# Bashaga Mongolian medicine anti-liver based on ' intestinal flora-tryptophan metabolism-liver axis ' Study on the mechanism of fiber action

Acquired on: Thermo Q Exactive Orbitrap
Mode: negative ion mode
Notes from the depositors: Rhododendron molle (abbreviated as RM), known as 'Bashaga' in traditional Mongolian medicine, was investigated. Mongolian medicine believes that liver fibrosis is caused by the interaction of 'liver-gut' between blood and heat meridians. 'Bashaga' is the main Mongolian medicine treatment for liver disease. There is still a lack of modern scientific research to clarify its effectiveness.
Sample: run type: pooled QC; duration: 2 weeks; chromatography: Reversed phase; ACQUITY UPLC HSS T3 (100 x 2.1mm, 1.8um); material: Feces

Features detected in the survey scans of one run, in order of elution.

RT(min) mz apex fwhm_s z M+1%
3.45 121.0283 1.1e6 11 - -
3.45 351.1814 7.7e5 8 - -
3.45 409.1901 7.3e5 13 - -
3.45 265.0752 6.7e5 15 - -
3.45 239.1286 6.2e5 13 - -
3.45 299.0957 5.6e5 11 - -
3.49 329.1031 3.4e7 11 1 19
3.49 285.1133 2.3e7 8 1 17
3.49 343.2125 5.3e6 13 1 17
3.49 273.1708 4.1e6 11 1 15
3.49 245.1392 2.9e6 13 1 18
3.49 204.0660 2.2e6 6 - -
3.49 392.0989 1.7e6 11 1 15
3.49 241.1232 1.7e6 8 - -
3.49 195.0656 1.5e6 8 - -
3.49 241.1442 1.2e6 13 1 17
3.49 319.0678 1.2e6 6 - -
3.49 527.3226 7.9e5 21 1 33
3.49 403.2338 7.9e5 17 1 26
3.49 163.0391 7.7e5 15 - -
3.49 619.2774 6.7e5 6 - -
3.49 351.1119 6.6e5 13 - -
3.49 421.1532 5.4e5 21 - -
3.49 127.0752 5.4e5 15 - -
3.52 187.0968 2.4e7 11 1 9
3.52 389.1243 1.1e7 11 1 20
3.52 345.2282 4.6e6 17 1 21
3.52 389.1640 1.8e6 21 1 18
3.52 125.0960 1.6e6 6 - -
3.52 491.2861 1.4e6 17 - -
3.52 319.1220 1.4e6 9 - -
3.52 271.1916 1.3e6 11 - -
3.52 291.0909 1.2e6 9 - -
3.52 347.1142 1.2e6 11 - -
3.52 385.0931 9.9e5 9 - -
3.52 359.1141 8.5e5 9 - -
3.52 387.1487 8.2e5 17 - -
3.52 357.0983 7.4e5 13 - -
3.52 315.1814 6.9e5 36 - -
3.52 411.2391 6.6e5 17 - -
3.52 285.1344 6.6e5 32 - -
3.52 385.2234 6.3e5 26 1 19
3.52 337.1659 5.8e5 15 - -
3.52 365.2333 5.4e5 15 - -
3.52 415.1795 5.3e5 17 - -
3.59 297.0768 2.1e6 9 1 19
3.59 317.1969 1.4e6 13 1 18
3.59 492.2967 9.3e5 6 1 52
3.59 439.1874 9.2e5 6 - -
3.59 378.1195 6.9e5 9 - -
3.59 502.1833 6.8e5 6 - -
3.59 360.0726 6.3e5 9 - -
3.59 235.0643 5.8e5 11 - -
3.63 303.2177 1.5e6 9 1 18
3.63 349.2021 9.0e5 11 - -
3.63 265.1445 7.3e5 13 1 16
3.63 512.2684 6.2e5 9 1 38
3.63 339.1812 5.6e5 17 - -
3.63 481.3173 5.5e5 17 1 24
3.67 313.1082 6.2e6 9 1 19
3.67 375.1450 3.0e6 9 1 21
3.67 423.2753 1.7e6 19 1 24
3.67 393.1953 1.5e6 19 1 19
3.67 385.1327 1.5e6 9 1 21
3.67 583.1820 1.4e6 9 1 29
3.67 361.1657 1.2e6 9 - -
3.67 199.0969 1.1e6 11 - -
3.67 301.1444 9.0e5 9 - -
3.67 341.1033 7.7e5 13 - -
3.67 387.2390 7.5e5 26 1 25
3.67 155.1067 6.6e5 9 - -
3.70 376.1037 5.0e6 9 1 19
3.70 421.2596 1.5e6 15 1 27
3.70 237.1128 1.5e6 9 - -
3.70 393.2760 1.1e6 9 1 21
3.70 375.2650 7.8e5 6 - -
3.70 144.0444 7.5e5 9 - -
3.70 301.2019 7.2e5 13 1 15
3.70 467.2648 7.2e5 17 1 27
3.70 456.2717 5.9e5 9 - -
3.70 349.0848 5.3e5 9 - -
3.74 329.1031 6.7e6 11 - -
3.74 439.2822 6.0e5 9 1 35
3.77 201.1126 1.3e7 9 1 11
3.77 363.1451 1.2e6 11 1 25
3.77 435.1660 6.5e5 9 1 26
3.81 146.9649 1.5e6 28 - -
3.81 359.2705 1.4e6 9 - -
3.81 489.3223 1.1e6 19 1 36
3.81 567.2631 9.4e5 9 1 28
3.81 365.1969 9.2e5 9 1 21
3.81 405.1562 8.4e5 9 - -
3.81 363.2178 8.1e5 15 1 21
3.81 487.3065 7.8e5 11 1 26
3.81 365.2332 6.9e5 15 - -
3.81 281.1394 6.5e5 9 - -
3.81 377.2809 5.5e5 9 - -
3.92 423.2752 6.7e6 9 1 27
3.92 469.2806 3.1e6 9 1 25
3.92 403.2699 1.9e6 9 1 25
3.92 251.1287 1.1e6 9 - -
3.92 137.0232 1.1e6 9 - -
3.92 498.2894 6.7e5 15 1 30
3.95 345.2282 7.3e6 9 1 21
3.95 285.1132 4.9e6 9 1 17
3.95 409.1901 3.8e6 9 1 19
3.95 199.8043 2.4e6 11 - -
3.95 453.2858 2.1e6 9 1 27
3.95 511.3274 1.5e6 9 1 30
3.95 391.1795 1.4e6 9 1 22
3.95 514.2841 1.3e6 9 - -
3.95 327.2176 1.2e6 11 1 21
3.95 141.8670 1.1e6 24 - -
3.95 305.1871 1.1e6 6 - -
3.95 567.2992 8.4e5 9 1 33
3.95 160.8410 7.4e5 22 - -
3.95 373.2595 6.3e5 15 1 20
3.95 143.8640 6.1e5 28 - -
3.95 162.8381 5.8e5 24 - -
3.99 187.8602 1.6e6 28 - -
4.06 407.2803 3.9e6 15 1 25
4.06 331.2491 1.7e6 9 1 20
4.06 407.1746 1.3e6 11 1 23
4.06 215.1284 7.6e5 9 - -
4.06 122.8929 6.3e5 28 - -
4.06 553.2841 5.3e5 13 1 30
4.10 189.8573 9.8e5 30 - -
4.14 241.8987 1.9e6 13 - -
4.14 214.8794 1.8e6 28 - -
4.14 195.9053 8.7e5 13 - -
4.14 405.2646 7.4e5 26 - -
4.14 329.0667 6.9e5 6 - -
4.14 168.8861 6.4e5 28 - -
4.17 393.1953 4.2e6 9 1 20
4.17 329.2333 3.5e6 9 1 19
4.17 360.1088 2.9e6 9 - -
4.17 301.2019 2.2e6 9 1 18
4.17 227.1284 1.3e6 9 - -
4.17 401.0877 1.3e6 9 1 23
4.17 265.1444 6.8e5 9 - -
4.21 297.1131 5.0e6 12 1 20
4.31 487.3066 1.3e6 13 1 31
4.31 336.8587 6.0e5 17 1 6
4.34 229.1441 3.4e7 9 1 13
4.34 225.1492 2.1e6 7 - -
4.34 187.8602 1.3e6 79 - -
4.34 291.1238 1.2e6 8 - -
4.34 251.1262 1.1e6 7 - -
4.34 116.9273 8.6e5 30 - -
4.34 391.1796 8.4e5 8 1 20
4.34 189.8572 8.4e5 105 - -
4.34 287.2228 6.7e5 8 - -
4.34 279.6141 5.5e5 13 2 23
4.38 331.2489 4.3e6 13 1 18
4.42 257.0817 1.1e6 9 - -
4.45 375.1845 1.3e6 11 1 18
4.45 473.3271 8.3e5 15 - -
4.45 489.3222 8.2e5 9 1 29
4.49 453.2857 1.7e6 11 1 27
4.53 471.3113 1.7e6 9 1 32
4.53 327.2176 8.3e5 11 1 19
4.56 407.2801 9.1e5 13 1 26
4.71 197.8073 7.7e6 42 - -
4.71 195.8103 6.0e6 42 - -
4.71 199.8043 3.5e6 42 - -
4.71 377.2003 1.1e6 9 1 20
4.71 267.1601 1.1e6 9 1 15
4.71 421.2596 1.0e6 9 1 21
4.71 201.8013 7.7e5 42 - -
4.71 243.8989 7.4e5 50 - -
4.71 405.2646 6.6e5 9 - -
4.71 222.8294 5.4e5 39 - -
4.78 221.0814 8.8e5 11 1 12
4.82 473.3271 1.3e6 13 1 29
4.86 195.9053 1.3e6 52 1 2
4.86 329.2333 1.0e6 26 1 19
4.86 593.3343 6.2e5 9 1 32
4.89 487.3428 9.2e5 9 1 34
4.89 501.3222 5.2e5 11 1 31
4.97 241.8986 2.7e6 52 - -
4.97 293.1758 1.4e6 9 1 18
4.97 193.0863 9.1e5 11 1 13
5.00 407.2802 7.9e5 15 1 25
5.00 377.2002 6.1e5 9 - -
5.15 437.2907 1.4e7 7 1 27
5.15 391.2853 8.6e6 7 1 26
5.15 359.1897 8.1e6 15 1 19
5.15 783.5774 3.0e6 7 1 50
5.15 537.2157 2.2e6 11 1 34
5.15 487.3429 1.3e6 7 1 34
5.15 473.3274 7.0e5 9 - -
5.15 143.8640 6.3e5 78 - -
5.15 459.2731 6.0e5 9 1 30
5.15 116.9273 5.3e5 28 - -
5.22 257.1756 1.6e6 9 1 14
5.22 315.2541 9.5e5 11 1 18
5.26 537.2890 2.4e6 9 1 32
5.26 483.2728 1.7e6 17 1 24
5.26 160.8409 7.1e5 94 - -
5.29 595.3498 1.7e7 9 1 38
